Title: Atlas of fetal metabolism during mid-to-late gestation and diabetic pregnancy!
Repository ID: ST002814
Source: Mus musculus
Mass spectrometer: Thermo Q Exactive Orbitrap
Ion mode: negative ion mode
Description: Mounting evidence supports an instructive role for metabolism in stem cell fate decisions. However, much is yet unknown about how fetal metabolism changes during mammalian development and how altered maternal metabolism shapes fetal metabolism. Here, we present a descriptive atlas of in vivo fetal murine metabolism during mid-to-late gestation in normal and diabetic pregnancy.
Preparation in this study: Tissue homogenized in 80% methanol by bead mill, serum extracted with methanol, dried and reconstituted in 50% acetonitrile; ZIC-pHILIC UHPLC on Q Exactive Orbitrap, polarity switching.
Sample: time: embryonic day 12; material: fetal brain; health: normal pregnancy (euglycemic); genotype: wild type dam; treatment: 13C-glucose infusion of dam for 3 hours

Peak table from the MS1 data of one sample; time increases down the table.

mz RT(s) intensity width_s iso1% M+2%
229.081 413 6.5e4 28 - -
341.070 413 5.9e4 56 - -
398.096 413 5.4e4 13 - -
375.113 413 5.4e4 19 - -
431.101 413 4.7e4 19 - -
384.117 413 4.5e4 12 - -
302.071 413 4.4e4 16 - -
118.035 413 4.2e4 16 - -
383.098 413 4.2e4 16 - -
118.063 413 4.0e4 16 - -
376.064 413 3.8e4 13 - -
148.031 413 2.5e4 35 - -
264.107 413 2.2e4 13 - -
282.050 416 2.2e5 16 - -
190.031 416 2.1e5 22 17 -
239.076 416 1.5e5 22 - -
297.971 416 1.2e5 13 - -
413.132 416 1.0e5 13 - -
443.119 416 9.4e4 16 - -
195.122 416 8.2e4 16 - -
272.998 416 7.0e4 31 - -
286.976 416 6.6e4 28 - -
396.016 416 6.5e4 19 - -
256.048 416 6.3e4 38 - -
143.033 416 5.0e4 59 - -
327.085 416 3.9e4 50 - -
233.101 416 2.2e4 22 - -
320.064 420 2.4e5 19 - -
521.031 420 1.4e5 13 - -
134.893 420 1.2e5 38 - -
306.085 420 9.4e4 16 - -
646.044 420 8.5e4 10 - -
231.097 420 8.1e4 34 - -
771.059 420 7.6e4 13 - -
585.121 420 5.0e4 24 - -
116.927 420 4.1e4 16 - -
164.953 420 2.0e4 260 - -
936.599 423 6.2e4 12 - -
999.105 426 1.9e5 15 - -
159.064 426 1.1e5 28 - -
222.060 426 8.8e4 21 - -
248.916 426 7.8e4 15 - -
207.988 426 7.2e4 28 - -
811.583 426 6.9e4 12 80 -
155.008 426 6.0e4 19 - -
330.075 426 5.7e4 34 - -
106.978 426 4.9e4 12 - -
881.163 426 4.9e4 12 - -
185.080 426 2.5e4 21 - -
343.080 429 2.0e5 28 - -
631.136 429 1.9e5 18 34 -
226.047 429 1.1e5 25 - -
167.995 429 1.0e5 25 - -
299.100 429 8.0e4 25 - -
152.994 429 6.2e4 21 - -
168.041 429 6.1e4 31 - -
93.971 429 5.9e4 18 - -
125.985 429 5.7e4 18 - -
175.059 429 5.3e4 46 - -
253.012 429 5.1e4 15 - -
128.000 429 4.5e4 25 - -
254.032 429 4.3e4 37 - -
163.986 429 4.2e4 15 - -
314.017 429 4.1e4 34 - -
179.995 429 4.0e4 25 - -
347.074 429 3.9e4 18 - -
289.000 429 2.8e4 16 - -
310.089 432 1.6e5 25 - -
248.978 432 1.3e5 21 - -
270.027 432 9.9e4 25 - -
81.951 432 6.5e4 25 - -
331.553 432 6.2e4 25 - -
128.006 432 6.0e4 25 - -
198.006 432 5.2e4 31 - -
242.078 432 5.1e4 21 - -
272.043 432 5.0e4 34 - -
126.998 432 4.5e4 15 - -
187.059 432 3.7e4 59 - -
215.055 432 3.2e4 66 - -
250.019 435 1.9e5 21 - -
123.984 435 1.8e5 28 - -
174.996 435 1.5e5 12 - -
124.115 435 1.1e5 15 - -
80.963 435 8.6e4 383 - -
103.997 435 8.6e4 289 - -
112.986 435 8.2e4 28 - -
262.055 435 7.7e4 25 - -
404.111 435 7.3e4 21 - -
315.048 435 7.1e4 31 - -
125.986 435 7.1e4 28 - -
329.122 435 5.8e4 50 - -
197.974 435 5.5e4 25 - -
149.985 435 5.2e4 21 - -
432.126 435 4.4e4 37 - -
232.081 435 3.4e4 21 - -
302.099 435 3.4e4 18 - -
188.091 435 3.0e4 31 - -
755.131 438 1.7e5 22 - -
255.075 438 1.6e5 18 - -
880.146 438 1.3e5 15 - -
277.057 438 8.8e4 25 - -
278.997 438 8.5e4 18 - -
88.046 438 7.9e4 15 - -
380.089 438 7.9e4 22 - -
182.987 438 6.7e4 153 - -
632.114 438 5.1e4 22 - -
334.043 438 5.0e4 28 - -
757.128 438 3.6e4 16 - -
79.954 438 3.2e4 25 - -
369.065 438 3.0e4 19 - -
74.992 438 2.4e4 55 - -
471.067 441 1.9e5 25 22 -
119.033 441 1.7e5 83 - -
363.072 441 1.4e5 18 35 -
175.084 441 1.3e5 16 - -
358.044 441 1.3e5 18 - -
261.130 441 1.2e5 16 - -
386.144 441 1.1e5 22 - -
131.057 441 1.1e5 18 - -
142.997 441 1.0e5 56 - -
365.034 441 1.0e5 25 - -
145.041 441 1.0e5 16 - -
88.029 441 9.8e4 15 - -
175.040 441 9.6e4 16 - -
238.019 441 7.8e4 22 - -
299.030 441 7.2e4 22 - -
886.200 441 6.6e4 16 - -
236.003 441 6.5e4 25 - -
402.162 441 6.3e4 18 - -
88.061 441 5.7e4 15 - -
89.036 441 5.3e4 15 - -
369.092 441 5.2e4 16 - -
145.106 441 5.0e4 19 - -
88.047 441 5.0e4 12 - -
310.124 441 5.0e4 13 - -
413.154 441 4.7e4 31 - -
185.074 441 3.8e4 34 - -
351.071 441 3.1e4 19 - -
174.998 444 2.1e5 22 - -
241.010 444 2.0e5 31 22 17
175.031 444 2.0e5 22 - -
175.050 444 1.9e5 22 - -
511.158 444 1.8e5 19 - -
636.172 444 1.7e5 19 - -
337.087 444 1.7e5 22 - -
190.034 444 1.6e5 31 - -
383.044 444 1.2e5 28 - -
793.167 444 1.1e5 19 28 -
350.047 444 1.1e5 22 - -
319.076 444 9.6e4 22 - -
761.185 444 9.1e4 16 - -
152.042 444 8.4e4 25 - -
349.039 444 8.0e4 22 - -
175.033 444 7.7e4 19 - -
182.954 444 7.6e4 151 - -
145.065 444 7.3e4 16 - -
175.008 444 7.3e4 16 - -
88.048 444 7.2e4 18 - -
253.001 444 7.2e4 28 - -
378.070 444 7.1e4 25 - -
270.064 444 6.6e4 31 - -
349.064 444 6.2e4 19 - -
202.070 444 6.0e4 22 - -
375.036 444 5.3e4 37 - -
125.016 444 4.3e4 16 - -
341.148 444 4.3e4 19 - -
311.060 444 4.2e4 19 - -
110.007 444 4.0e4 22 - -
321.044 444 3.9e4 22 - -
309.107 444 3.7e4 18 - -
337.039 444 3.5e4 28 - -
202.034 444 3.2e4 19 - -
256.059 444 2.7e4 16 - -
164.953 444 2.4e4 34 - -
113.034 447 2.3e5 25 - -
175.029 447 1.4e5 22 - -
667.115 447 1.4e5 22 27 -
174.961 447 1.3e5 19 - -
73.568 447 1.2e5 22 - -
121.039 447 1.1e5 31 - -
113.022 447 8.8e4 34 - -
383.098 447 7.6e4 22 - -
174.992 447 6.8e4 22 - -
325.123 447 6.7e4 19 - -
149.073 447 6.6e4 22 - -
175.012 447 6.2e4 22 - -
236.076 447 6.0e4 25 - -
912.126 447 5.7e4 22 - -
195.080 447 5.4e4 25 - -
808.166 447 4.9e4 13 - -
247.030 447 4.5e4 34 - -
323.071 447 4.4e4 22 - -
88.017 447 4.3e4 22 - -
125.034 447 4.2e4 28 - -
194.976 447 4.0e4 19 - -
771.117 447 4.0e4 13 - -
361.090 447 3.8e4 34 - -
305.061 447 3.6e4 13 - -
228.080 447 3.6e4 13 - -
73.679 447 3.5e4 16 - -
73.567 447 3.4e4 22 - -
376.099 447 3.4e4 19 - -
114.018 451 9.7e4 22 - -
292.057 451 9.6e4 19 - -
365.133 451 9.0e4 19 - -
167.042 451 8.0e4 22 - -
341.049 451 7.9e4 19 - -
195.040 451 6.6e4 31 - -
175.055 451 5.9e4 25 - -
173.044 451 5.0e4 74 - -
279.075 451 4.9e4 13 - -
122.031 451 4.7e4 28 - -
253.055 451 4.6e4 28 - -
191.054 451 3.7e4 80 - -
145.085 451 3.2e4 12 - -
401.055 451 3.1e4 16 - -
242.096 451 2.6e4 12 - -
385.060 454 1.8e5 25 - -
188.102 454 1.8e5 19 - -
471.102 454 1.7e5 19 - -
321.128 454 1.0e5 22 - -
196.027 454 1.0e5 21 - -
411.073 454 1.0e5 13 - -
394.097 454 4.2e4 13 - -
266.087 454 3.6e4 28 - -
163.059 454 3.1e4 28 - -
388.079 454 2.8e4 16 - -
150.057 457 2.4e5 12 - -
221.075 457 1.9e5 21 22 -
293.041 457 1.3e5 12 - -
399.093 457 8.9e4 25 - -
182.954 457 7.8e4 95 - -
182.956 457 6.0e4 15 - -
295.092 457 3.4e4 15 - -
171.076 457 2.6e4 31 - -
338.071 460 2.2e5 18 33 -
322.076 460 1.6e5 18 - -
271.059 460 1.2e5 15 - -
217.081 460 1.1e5 21 - -
130.999 460 9.0e4 15 - -
151.060 460 7.8e4 9 - -
339.061 460 7.7e4 12 - -
193.034 460 7.6e4 34 - -
168.023 460 7.2e4 21 - -
324.092 460 7.1e4 24 - -
340.077 460 7.0e4 15 - -
337.076 460 3.2e4 12 - -
382.548 460 3.0e4 12 - -
302.053 460 3.0e4 12 - -
263.008 463 2.1e5 24 - -
166.016 463 2.0e5 24 - -
307.113 463 1.7e5 24 - -
152.533 463 1.6e5 24 - -
264.107 463 1.6e5 21 - -
148.044 463 1.4e5 12 - -
291.076 463 1.2e5 24 - -
444.169 463 1.1e5 21 - -
328.126 463 8.8e4 15 - -
313.127 463 8.5e4 18 - -
341.107 463 7.3e4 24 - -
282.027 463 7.2e4 30 - -
294.074 463 5.6e4 21 - -
317.086 463 5.6e4 27 - -
302.098 463 5.5e4 15 - -
454.124 463 4.7e4 18 - -
276.109 463 4.6e4 24 - -
170.044 463 3.8e4 18 - -
95.960 466 1.6e5 12 - -
292.067 466 1.2e5 27 27 -
145.049 466 1.1e5 52 - -
489.140 466 1.1e5 15 - -
315.079 466 8.8e4 30 - -
144.005 466 7.5e4 36 - -
316.082 466 5.6e4 15 - -
144.065 466 5.0e4 27 - -
475.143 466 4.8e4 18 - -
637.188 466 4.8e4 15 - -
301.113 466 3.8e4 21 - -
189.039 466 3.6e4 24 - -
135.043 466 3.4e4 122 - -
314.111 466 3.2e4 21 - -
99.043 466 3.0e4 43 - -
251.051 466 3.0e4 40 - -
272.087 466 2.8e4 36 - -
498.144 466 2.3e4 30 - -
293.097 469 1.8e5 21 - -
469.123 469 1.5e5 21 31 -
152.000 469 1.4e5 24 - -
96.979 469 1.2e5 27 - -
244.102 469 1.1e5 33 - -
361.099 469 1.1e5 18 - -
148.072 469 1.1e5 21 - -
204.050 469 8.9e4 24 - -
294.101 469 8.5e4 21 - -
544.164 469 7.0e4 18 - -
105.064 469 7.0e4 24 - -
96.994 469 6.0e4 27 - -
148.038 469 5.2e4 15 - -
296.107 469 4.8e4 18 - -
72.007 469 3.3e4 30 - -
236.029 469 3.3e4 12 - -
219.049 469 3.2e4 15 - -
117.054 469 2.9e4 65 - -
140.010 469 2.8e4 18 - -
335.108 469 2.3e4 46 - -
146.056 472 2.2e5 18 - -
476.162 472 1.6e5 21 - -
96.957 472 1.6e5 18 - -
295.104 472 9.6e4 21 - -
477.165 472 9.0e4 21 - -
200.055 472 8.9e4 27 - -
173.055 472 8.5e4 24 - -
351.092 472 8.3e4 27 - -
170.033 472 7.2e4 30 - -
278.050 472 6.8e4 55 - -
142.049 472 6.5e4 15 - -
244.109 472 5.8e4 18 - -
357.132 472 5.7e4 30 - -
287.100 472 5.6e4 15 - -
349.118 472 5.3e4 30 - -
878.303 472 4.9e4 18 - -
266.040 472 4.3e4 33 - -
182.979 472 3.2e4 18 - -
185.153 472 2.8e4 93 - -
146.034 475 2.2e5 18 - -
659.227 475 2.1e5 21 56 75
146.052 475 1.9e5 21 - -
146.057 475 1.9e5 15 - -
695.240 475 1.7e5 18 47 30
148.057 475 1.6e5 24 - -
294.049 475 1.5e5 18 - -
226.047 475 1.5e5 24 - -
147.054 475 1.3e5 18 - -
842.292 475 1.2e5 18 51 63
245.055 475 1.2e5 21 - -
242.078 475 1.1e5 24 - -
146.053 475 1.1e5 15 - -
149.048 475 1.1e5 21 - -
478.169 475 1.1e5 21 - -
512.174 475 1.1e5 18 49 -
148.002 475 9.0e4 21 - -
146.028 475 8.6e4 21 - -
247.092 475 8.1e4 24 - -
147.001 475 7.3e4 24 - -
209.068 475 7.3e4 18 - -
167.033 475 6.9e4 15 - -
146.016 475 6.8e4 18 - -
727.229 475 6.7e4 12 - -
169.029 475 6.7e4 30 - -
479.172 475 6.3e4 18 46 -
337.126 475 5.6e4 27 - -
177.030 475 5.3e4 12 - -
218.029 475 5.0e4 64 - -
138.978 475 4.7e4 18 - -
107.044 475 4.6e4 15 - -
250.092 475 4.4e4 21 - -
174.022 475 4.3e4 21 - -
118.950 475 4.1e4 21 - -
534.156 475 3.5e4 15 - -
449.105 475 3.5e4 39 - -
100.039 475 2.6e4 34 - -
359.138 475 2.5e4 15 - -
184.932 475 2.3e4 74 - -
174.099 478 1.7e5 12 - -
96.971 478 1.7e5 21 - -
96.993 478 1.5e5 15 - -
244.160 478 1.4e5 15 - -
174.030 478 1.2e5 24 - -
96.942 478 1.2e5 18 - -
174.052 478 9.5e4 21 - -
148.098 478 9.4e4 15 - -
147.094 478 8.6e4 15 - -
96.972 478 7.1e4 12 - -
218.034 478 6.8e4 21 - -
154.025 478 6.2e4 30 - -
182.030 478 4.9e4 21 - -
132.038 478 4.3e4 18 - -
243.074 478 4.2e4 18 - -
441.101 478 3.8e4 18 - -
423.028 478 3.4e4 15 - -
186.024 478 3.3e4 18 - -
241.216 478 3.3e4 103 - -
173.091 478 2.7e4 21 - -
84.007 481 2.2e5 620 - -
132.068 481 8.5e4 25 - -
180.950 481 8.3e4 30 - -
133.025 481 6.2e4 25 - -
343.089 481 6.0e4 21 - -
213.015 481 5.0e4 21 - -
647.218 481 4.2e4 15 - -
731.252 481 4.1e4 15 - -
90.045 481 3.7e4 25 - -
205.158 481 2.8e4 72 - -
185.080 481 2.5e4 66 - -
156.028 484 1.9e5 24 - -
334.123 484 1.9e5 21 - -
178.053 484 1.8e5 21 - -
132.034 484 1.3e5 25 - -
71.012 484 1.1e5 61 - -
132.035 484 7.1e4 21 - -
